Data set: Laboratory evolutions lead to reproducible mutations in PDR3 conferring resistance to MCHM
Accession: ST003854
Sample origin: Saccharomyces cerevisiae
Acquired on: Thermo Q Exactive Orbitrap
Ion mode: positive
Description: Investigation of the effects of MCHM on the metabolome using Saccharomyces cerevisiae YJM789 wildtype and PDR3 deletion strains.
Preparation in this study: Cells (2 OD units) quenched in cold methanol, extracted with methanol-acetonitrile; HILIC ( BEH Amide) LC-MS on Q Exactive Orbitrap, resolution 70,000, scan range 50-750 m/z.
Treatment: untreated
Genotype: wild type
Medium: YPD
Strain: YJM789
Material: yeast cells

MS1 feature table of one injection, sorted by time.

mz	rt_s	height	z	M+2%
260.675	196	3.6e5	-	-
490.580	196	3.5e5	3	-
154.005	196	3.4e5	-	-
191.022	196	3.3e5	-	-
211.479	196	3.2e5	-	-
214.918	196	3.1e5	-	-
195.513	196	3.0e5	-	-
213.019	196	3.0e5	-	-
151.039	196	2.8e5	-	-
225.030	196	2.8e5	-	-
109.035	196	2.8e5	-	-
231.971	196	2.7e5	-	-
246.659	196	2.6e5	-	-
159.024	196	2.5e5	-	-
161.002	196	2.5e5	-	-
109.042	196	2.3e5	-	-
112.535	196	2.2e5	-	-
113.036	197	2.4e6	-	-
218.985	197	1.9e6	-	-
70.013	197	1.4e6	-	-
143.061	197	1.3e6	-	-
120.542	197	1.2e6	-	-
151.023	197	1.1e6	-	-
260.002	197	1.0e6	-	-
336.155	197	9.0e5	3	-
384.537	197	8.8e5	3	-
81.518	197	8.4e5	-	-
143.997	197	8.3e5	-	-
121.040	197	6.8e5	-	-
157.029	197	5.6e5	-	-
288.919	197	5.5e5	-	-
79.019	197	5.3e5	-	-
144.992	197	5.1e5	-	-
112.036	197	4.7e5	-	-
118.047	197	4.6e5	-	-
92.523	197	4.4e5	-	-
125.535	197	4.3e5	-	-
176.516	197	3.4e5	-	-
201.645	197	3.4e5	-	-
120.045	197	3.1e5	-	-
123.548	197	2.8e5	-	-
212.033	197	2.7e5	-	-
113.538	197	2.6e5	-	-
146.016	197	2.6e5	-	-
310.948	197	2.5e5	-	-
116.002	197	2.5e5	-	-
100.531	197	2.4e5	-	-
256.645	197	2.4e5	-	-
184.502	197	2.3e5	-	-
106.992	197	2.2e5	-	-
186.792	197	2.2e5	-	-
177.958	197	2.1e5	-	-
128.951	197	1.9e5	-	-
109.532	197	1.8e5	-	-
272.997	197	1.7e5	-	-
106.050	197	1.5e5	-	-
130.509	198	1.6e6	-	-
436.715	198	1.1e6	2	-
122.543	198	7.4e5	-	-
83.518	198	7.1e5	-	-
218.975	198	7.0e5	-	-
304.128	198	6.6e5	-	-
178.997	198	4.4e5	-	-
260.011	198	4.2e5	-	-
185.104	198	3.8e5	-	-
358.512	198	3.5e5	-	-
576.301	198	3.5e5	-	-
102.020	198	2.7e5	-	-
185.001	198	2.6e5	-	-
129.979	198	2.4e5	-	-
202.510	198	2.4e5	-	-
381.672	198	2.3e5	-	-
290.021	198	2.1e5	-	-
176.084	198	2.1e5	-	-
184.486	198	1.9e5	-	-
181.040	198	1.7e5	-	-
132.552	199	4.9e5	-	-
495.911	199	4.1e5	3	-
205.435	199	3.9e5	-	-
366.212	199	3.7e5	-	-
171.101	199	3.0e5	-	-
102.024	199	2.3e5	-	-
187.022	199	2.0e5	-	-
301.951	199	1.9e5	-	-
179.003	199	1.7e5	-	-
310.154	200	1.4e6	3	-
166.028	200	1.3e6	-	-
739.359	200	7.1e5	3	-
462.569	200	5.2e5	3	-
464.728	200	4.7e5	-	-
445.710	200	3.9e5	-	-
479.580	200	3.8e5	3	-
297.475	200	3.5e5	-	-
171.553	200	3.2e5	-	-
125.001	200	2.3e5	-	-
353.193	200	9.9e5	3	-
390.173	200	7.7e5	3	-
187.642	200	4.8e5	-	-
111.035	200	2.5e5	-	-
496.773	201	1.8e6	2	-
